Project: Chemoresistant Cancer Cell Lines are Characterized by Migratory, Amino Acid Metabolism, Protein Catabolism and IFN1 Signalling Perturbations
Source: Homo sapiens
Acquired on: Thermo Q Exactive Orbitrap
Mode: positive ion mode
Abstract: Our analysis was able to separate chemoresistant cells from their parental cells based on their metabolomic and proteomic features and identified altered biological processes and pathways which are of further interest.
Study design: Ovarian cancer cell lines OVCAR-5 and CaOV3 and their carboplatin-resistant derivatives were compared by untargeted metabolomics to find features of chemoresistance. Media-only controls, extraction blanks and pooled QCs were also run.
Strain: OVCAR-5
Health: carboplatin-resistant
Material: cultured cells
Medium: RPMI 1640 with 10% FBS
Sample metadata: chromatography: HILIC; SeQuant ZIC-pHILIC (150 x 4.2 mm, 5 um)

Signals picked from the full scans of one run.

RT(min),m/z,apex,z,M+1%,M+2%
4.26,242.792,6.1e5,-,-,-
4.26,408.368,5.3e5,-,-,-
4.29,193.144,1.3e6,-,-,-
4.31,128.107,1.5e6,-,-,-
4.31,463.682,6.1e5,-,-,-
4.32,245.186,7.8e5,-,-,-
4.34,194.097,1.6e6,-,-,-
4.34,343.295,9.9e5,-,-,-
4.34,772.579,9.3e5,-,-,-
4.34,145.030,7.8e5,-,-,-
4.34,589.494,6.2e5,-,-,-
4.35,344.227,2.2e6,-,-,-
4.35,135.102,9.0e5,-,-,-
4.35,505.712,8.9e5,-,-,-
4.37,747.605,1.3e6,-,-,-
4.37,144.963,1.1e6,-,-,-
4.37,212.165,8.6e5,-,-,-
4.37,87.400,7.6e5,-,-,-
4.37,146.961,5.4e5,-,-,-
4.38,230.175,1.4e6,-,-,-
4.38,239.128,6.5e5,-,-,-
4.38,286.237,5.4e5,-,-,-
4.40,146.985,2.4e6,-,-,-
4.40,772.621,1.0e6,-,-,-
4.40,161.046,6.6e5,-,-,-
4.40,731.540,5.5e5,-,-,-
4.41,589.646,1.0e6,-,-,-
4.41,341.764,9.8e5,-,-,-
4.43,233.138,2.0e6,-,-,-
4.43,250.165,1.3e6,-,-,-
4.43,215.128,1.2e6,-,-,-
4.46,145.002,1.4e6,-,-,-
4.46,147.000,6.2e5,-,-,-
4.47,145.006,6.3e5,-,-,-
4.49,257.150,1.5e6,-,-,-
4.49,294.110,8.9e5,-,-,-
4.49,358.091,8.5e5,-,-,-
4.49,472.376,7.7e5,-,-,-
4.49,232.191,5.9e5,-,-,-
4.50,681.520,1.3e6,-,-,-
4.50,388.254,6.2e5,-,-,-
4.50,149.060,5.6e5,-,-,-
4.50,418.777,5.6e5,-,-,-
4.52,400.244,1.6e6,-,-,-
4.52,614.520,5.8e5,-,-,-
4.52,295.111,5.5e5,-,-,-
4.55,146.990,1.1e6,-,-,-
4.56,303.077,1.6e6,-,-,-
4.56,266.183,7.8e5,-,-,-
4.58,231.170,2.1e6,-,-,-
4.58,338.117,1.9e6,-,-,-
4.58,374.114,1.6e6,-,-,-
4.58,274.108,1.5e6,-,-,-
4.58,684.571,7.8e5,-,-,-
4.58,466.318,6.6e5,-,-,-
4.59,202.087,3.5e6,-,-,-
4.59,256.176,3.4e6,-,-,-
4.59,413.288,3.1e6,-,-,-
4.59,234.206,3.0e6,1,15,-
4.59,239.149,3.0e6,-,-,-
4.59,185.128,1.6e6,-,-,-
4.59,258.133,1.3e6,-,-,-
4.59,243.197,1.2e6,-,-,-
4.59,184.061,1.2e6,-,-,-
4.59,216.160,1.1e6,-,-,-
4.59,200.128,9.6e5,-,-,-
4.59,198.149,7.3e5,-,-,-
4.59,211.096,7.2e5,-,-,-
4.59,229.155,5.4e5,-,-,-
4.61,183.138,3.3e6,-,-,-
4.61,378.178,3.3e6,-,-,-
4.61,190.053,3.2e6,-,-,-
4.61,219.123,3.1e6,-,-,-
4.61,226.107,3.0e6,-,-,-
4.61,515.170,2.7e6,-,-,-
4.61,186.113,2.5e6,-,-,-
4.61,243.134,2.5e6,-,-,-
4.61,204.069,2.5e6,-,-,-
4.61,314.180,2.4e6,-,-,-
4.61,241.141,2.4e6,-,-,-
4.61,239.139,2.1e6,-,-,-
4.61,201.149,2.1e6,-,-,-
4.61,91.054,2.0e6,-,-,-
4.61,579.970,1.7e6,-,-,-
4.61,466.201,1.7e6,-,-,-
4.61,169.086,1.7e6,-,-,-
4.61,228.123,1.4e6,-,-,-
4.61,276.180,1.3e6,-,-,-
4.61,528.201,1.3e6,-,-,-
4.61,183.102,1.3e6,-,-,-
4.61,173.081,1.3e6,-,-,-
4.61,185.117,1.2e6,-,-,-
4.61,236.150,1.2e6,-,-,-
4.61,188.092,1.1e6,-,-,-
4.61,271.166,1.0e6,-,-,-
4.61,190.108,9.8e5,-,-,-
4.61,158.117,9.5e5,-,-,-
4.61,262.129,9.2e5,-,-,-
4.61,167.107,8.6e5,-,-,-
4.61,374.171,8.5e5,-,-,-
4.61,299.106,7.6e5,-,-,-
4.61,670.901,7.2e5,-,-,-
4.61,232.118,7.2e5,-,-,-
4.61,217.154,7.0e5,-,-,-
4.61,196.097,6.7e5,-,-,-
4.61,116.071,6.6e5,-,-,-
4.61,142.086,6.2e5,-,-,-
4.61,171.102,5.9e5,-,-,-
4.61,174.113,5.9e5,-,-,-
4.61,234.134,5.7e5,-,-,-
4.61,244.155,5.7e5,-,-,-
4.61,244.118,5.3e5,-,-,-
4.62,212.149,1.5e6,-,-,-
4.62,478.108,1.5e6,-,-,-
4.62,160.097,1.2e6,-,-,-
4.62,518.044,9.7e5,-,-,-
4.62,380.173,8.9e5,-,-,-
4.62,211.108,8.3e5,-,-,-
4.62,100.112,7.6e5,-,-,-
4.62,224.092,6.8e5,-,-,-
4.62,215.093,5.4e5,-,-,-
4.64,178.086,1.7e6,-,-,-
4.64,209.165,1.2e6,-,-,-
4.64,144.963,1.2e6,-,-,-
4.64,188.128,1.1e6,-,-,-
4.64,170.117,8.6e5,-,-,-
4.64,480.315,6.3e5,-,-,-
4.64,145.006,5.9e5,-,-,-
4.66,272.233,6.0e5,-,-,-
4.67,158.081,7.5e5,-,-,-
4.69,146.996,6.4e5,-,-,-
4.70,462.850,2.2e6,-,-,-
4.70,239.127,6.8e5,-,-,-
4.70,580.969,6.5e5,-,-,-
4.70,520.042,5.8e5,-,-,-
4.72,621.986,9.3e5,-,-,-
4.72,697.527,9.1e5,-,-,-
4.72,753.407,7.2e5,-,-,-
4.72,211.144,6.8e5,-,-,-
4.73,517.040,6.9e5,-,-,-
4.75,481.211,3.3e6,-,-,-
4.75,270.155,7.4e5,-,-,-
4.76,221.194,6.8e5,-,-,-
4.76,225.147,5.8e5,-,-,-
4.78,144.973,1.8e6,-,-,-
4.78,146.968,1.3e6,-,-,-
4.78,619.987,1.1e6,-,-,-
4.79,395.215,2.3e6,-,-,-
4.79,236.074,1.6e6,-,-,-
4.79,355.223,1.5e6,1,27,-
4.79,482.214,8.6e5,-,-,-
4.81,144.935,1.2e6,-,-,-
4.81,168.123,5.9e5,-,-,-
4.82,91.054,1.1e6,-,-,-
4.82,172.116,9.7e5,-,-,-
4.82,90.091,5.4e5,-,-,-
4.84,141.114,2.8e6,-,-,-
4.84,219.047,5.3e5,-,-,-
4.85,156.138,6.6e5,-,-,-
4.87,396.218,7.0e5,-,-,-
4.87,373.184,6.8e5,-,-,-
4.88,615.403,2.5e6,1,39,-
4.88,418.291,1.2e6,-,-,-
4.88,467.196,8.6e5,-,-,-
4.88,145.868,7.9e5,-,-,-
4.88,150.112,6.8e5,-,-,-
4.90,145.001,2.5e6,-,-,-
4.90,114.096,5.6e5,-,-,-
4.91,112.087,2.9e6,-,-,-
4.91,144.960,2.0e6,-,-,-
4.91,147.000,1.2e6,-,-,-
4.91,144.103,6.6e5,-,-,-
4.91,156.077,6.2e5,-,-,-
4.91,249.185,6.1e5,-,-,-
4.91,642.603,6.0e5,-,-,-
4.91,246.876,5.7e5,-,-,-
4.94,435.155,7.0e5,-,-,-
4.94,166.980,5.5e5,-,-,-
4.96,146.935,6.0e5,-,-,-
4.96,88.076,5.3e5,-,-,-
4.97,145.030,1.4e6,-,-,-
4.99,113.071,7.1e5,-,-,-
4.99,739.605,6.6e5,-,-,-
4.99,119.090,5.7e5,-,-,-
5.00,132.102,1.3e6,-,-,-
5.00,91.054,9.5e5,-,-,-
5.00,146.957,5.7e5,-,-,-
5.02,389.812,7.7e5,-,-,-
5.02,390.313,6.5e5,-,-,-
5.03,144.963,2.0e6,-,-,-
5.03,145.005,1.5e6,-,-,-
5.03,146.961,9.7e5,-,-,-
5.03,225.146,7.0e5,-,-,-
5.06,146.996,1.2e6,-,-,-
5.06,132.965,1.2e6,-,-,-
5.06,95.060,1.1e6,-,-,-
5.06,235.080,8.2e5,-,-,-
5.08,104.071,1.5e6,-,-,-
5.08,164.982,7.4e5,-,-,-
5.08,193.143,6.7e5,-,-,-
5.09,349.766,3.1e6,2,28,-
5.09,190.053,2.0e6,-,-,-
5.09,436.234,1.8e6,-,-,-
5.09,204.069,6.9e5,-,-,-
5.09,204.123,6.3e5,-,-,-
5.09,133.960,5.5e5,-,-,-
5.11,348.773,1.6e6,-,-,-
5.11,121.958,1.1e6,-,-,-
5.12,136.076,2.3e6,-,-,-
5.12,137.071,1.2e6,-,-,-
5.12,267.145,1.2e6,-,-,-
5.12,162.984,1.1e6,-,-,-
5.12,91.054,1.1e6,-,-,-
5.12,106.086,1.0e6,-,-,-
5.12,471.352,7.2e5,-,-,-
5.12,276.727,5.6e5,-,-,-
5.14,147.000,9.9e5,-,-,-
5.14,335.809,5.6e5,-,-,-
5.17,193.095,6.8e5,-,-,-
5.17,114.095,6.2e5,-,-,-
5.19,173.128,5.7e5,-,-,-
5.22,250.051,1.2e6,-,-,-
5.23,146.971,1.6e6,-,-,-
5.23,233.891,6.3e5,-,-,-
5.29,144.963,3.5e6,-,-,-
5.29,146.961,1.6e6,-,-,-
5.29,146.932,7.4e5,-,-,-
5.31,146.990,2.6e6,-,-,-
5.31,295.017,1.1e6,-,-,-
5.31,642.603,5.6e5,-,-,-
5.32,215.035,1.8e6,-,-,-
5.32,147.003,1.7e6,-,-,-
5.32,212.897,1.2e6,-,-,-
5.32,235.874,5.4e5,-,-,-
5.34,145.004,3.5e6,-,-,-
5.34,186.124,1.0e6,-,-,-
5.34,174.022,5.8e5,-,-,-
5.35,144.998,3.0e6,-,-,-
5.35,146.996,1.3e6,-,-,-
5.35,151.862,1.2e6,-,-,-
5.35,119.090,5.9e5,-,-,-
5.37,253.991,8.7e5,-,-,-
5.37,422.744,6.9e5,-,-,-
5.37,224.914,6.6e5,-,-,-
5.38,123.964,2.6e6,-,-,-
5.38,242.881,1.8e6,-,-,-
5.38,233.891,7.7e5,-,-,-
5.38,114.096,6.4e5,-,-,-
5.38,103.950,5.8e5,-,-,-
5.40,210.899,1.6e6,-,-,-
5.40,217.033,7.8e5,-,-,-
5.40,114.095,6.9e5,-,-,-
5.40,146.956,6.9e5,-,-,-
5.40,418.776,6.1e5,-,-,-
5.40,581.968,5.9e5,-,-,-
5.41,147.029,8.9e5,-,-,-
5.41,146.935,7.0e5,-,-,-
5.43,145.031,1.4e6,-,-,-
5.43,131.962,1.0e6,-,-,-
5.43,351.956,6.9e5,-,-,-
5.44,144.066,8.6e5,-,-,-
5.44,362.017,5.5e5,-,-,-
5.46,92.058,5.6e5,-,-,-
5.47,212.149,6.6e5,-,-,-
5.50,244.201,7.9e5,-,-,-
5.50,226.913,7.1e5,-,-,-
5.50,180.090,6.1e5,-,-,-
5.50,298.114,5.4e5,-,-,-
5.53,130.086,7.6e5,-,-,-
5.53,190.108,6.4e5,-,-,-
5.53,341.764,5.8e5,-,-,-
5.53,160.043,5.4e5,-,-,-
5.55,103.952,5.9e5,-,-,-
5.57,360.018,1.1e6,-,-,-
5.58,192.069,3.2e6,-,-,-
5.58,180.066,2.9e6,-,-,-
5.58,211.108,1.9e6,-,-,-
5.58,146.996,1.0e6,-,-,-
5.60,138.066,1.6e6,-,-,-
5.60,359.315,5.5e5,-,-,-
5.61,144.934,1.5e6,-,-,-
5.61,509.185,6.3e5,-,-,-
5.63,147.001,1.7e6,-,-,-
5.63,136.062,1.3e6,-,-,-
5.63,153.859,9.4e5,-,-,-
5.63,147.028,8.9e5,-,-,-
5.64,151.097,2.6e6,-,-,-
5.64,146.968,2.2e6,-,-,-
5.64,146.964,1.5e6,-,-,-
5.64,224.128,1.1e6,-,-,-
5.64,194.118,1.0e6,-,-,-
5.64,130.159,9.8e5,-,-,-
5.64,206.084,8.7e5,-,-,-
5.64,116.071,6.4e5,-,-,-
5.64,463.682,6.3e5,-,-,-
5.64,214.100,6.3e5,-,-,-
5.66,147.977,2.5e6,-,-,-
5.66,161.079,1.3e6,-,-,-
5.66,196.058,6.3e5,-,-,-
5.66,326.823,6.1e5,-,-,-
5.66,239.139,6.1e5,-,-,-
5.66,298.114,6.0e5,-,-,-
5.66,501.715,5.7e5,-,-,-
5.67,146.992,2.3e6,-,-,-
5.67,146.934,8.6e5,-,-,-
5.67,336.181,5.3e5,-,-,-
5.69,196.884,2.1e6,-,-,-
5.69,145.007,1.3e6,-,-,-
5.70,244.878,2.6e6,-,-,-
5.70,128.954,8.0e5,-,-,-
5.70,221.035,6.1e5,-,-,-
5.70,246.243,5.8e5,-,-,-
5.72,144.960,3.1e6,-,-,-
5.72,144.934,1.5e6,-,-,-
5.72,146.958,1.4e6,-,-,-
5.72,145.025,1.4e6,-,-,-
5.72,300.093,1.2e6,-,-,-
5.72,376.101,9.5e5,-,-,-
5.72,233.955,7.2e5,-,-,-
5.72,356.066,7.0e5,-,-,-
5.72,235.952,6.6e5,-,-,-
5.72,362.017,6.2e5,-,-,-
5.72,149.133,6.0e5,-,-,-
5.72,298.079,6.0e5,-,-,-
5.72,235.881,5.4e5,-,-,-
5.72,697.540,5.3e5,-,-,-
5.75,114.096,6.0e5,-,-,-
5.76,103.950,7.1e5,-,-,-
5.76,509.186,5.5e5,-,-,-
5.78,146.971,1.6e6,-,-,-
5.78,247.173,8.0e5,-,-,-
5.79,225.146,5.3e5,-,-,-
5.82,146.961,9.7e5,-,-,-
5.82,144.103,7.5e5,-,-,-
5.84,330.124,6.5e5,-,-,-
5.84,156.077,5.5e5,-,-,-
5.88,145.009,9.4e5,-,-,-
5.90,145.046,6.1e5,-,-,-
5.91,144.939,1.0e6,-,-,-
5.91,298.114,5.7e5,-,-,-
5.93,324.806,7.0e5,-,-,-
5.93,356.067,6.8e5,-,-,-
5.94,146.996,1.0e6,-,-,-
5.94,176.038,8.2e5,-,-,-
5.94,276.728,7.6e5,-,-,-
5.94,333.722,5.7e5,-,-,-
5.94,150.112,5.7e5,-,-,-
5.96,168.069,6.0e5,-,-,-
6.01,144.937,1.7e6,-,-,-
6.02,242.792,9.1e5,-,-,-
6.02,355.112,8.0e5,-,-,-
6.02,235.888,7.9e5,-,-,-
6.02,733.556,5.8e5,-,-,-
6.04,145.005,2.0e6,-,-,-
6.04,168.123,1.3e6,-,-,-
6.04,333.811,8.2e5,-,-,-
6.05,701.493,5.5e5,-,-,-
6.05,335.809,5.5e5,-,-,-
6.07,233.890,8.8e5,-,-,-
6.07,376.748,6.7e5,-,-,-
6.07,513.675,6.1e5,-,-,-
6.08,592.645,6.7e5,-,-,-
6.08,147.026,6.3e5,-,-,-
6.11,327.847,2.9e6,-,-,-
6.11,246.876,1.1e6,-,-,-
6.13,416.779,2.4e6,-,-,-
6.13,370.752,1.6e6,-,-,-
6.13,424.742,7.9e5,-,-,-
6.14,326.823,6.5e5,-,-,-
6.16,235.938,7.6e5,-,-,-
6.19,144.960,1.6e6,-,-,-
6.19,773.504,6.9e5,-,-,-
6.20,418.777,7.6e5,-,-,-
6.25,146.985,3.3e6,-,-,-
6.25,285.816,2.8e6,-,-,-
6.25,372.750,2.4e6,-,-,-
6.26,240.794,7.0e5,-,-,-
6.28,123.060,5.4e5,-,-,-
6.29,235.888,7.0e5,-,-,-
6.29,759.570,6.7e5,-,-,-
6.31,419.773,1.1e6,-,-,-
6.32,400.244,1.8e6,-,-,-
6.32,168.069,6.8e5,-,-,-
6.32,212.085,5.6e5,-,-,-
6.37,144.938,1.1e6,-,-,-
6.37,459.686,5.3e5,-,-,-
6.38,144.962,2.2e6,-,-,-
6.38,146.960,9.3e5,-,-,-
6.38,146.996,8.7e5,-,-,-
6.38,279.159,8.6e5,-,-,-
6.40,324.806,6.0e5,-,-,-
6.40,698.542,5.4e5,-,-,-
6.43,374.748,1.8e6,-,-,-
6.43,592.645,5.6e5,-,-,-
6.49,144.967,1.4e6,-,-,-
6.51,146.962,1.2e6,-,-,-
6.51,235.874,6.1e5,-,-,-
6.52,144.963,2.5e6,-,-,-
6.52,145.004,1.6e6,-,-,-
6.54,412.783,1.9e6,-,-,-
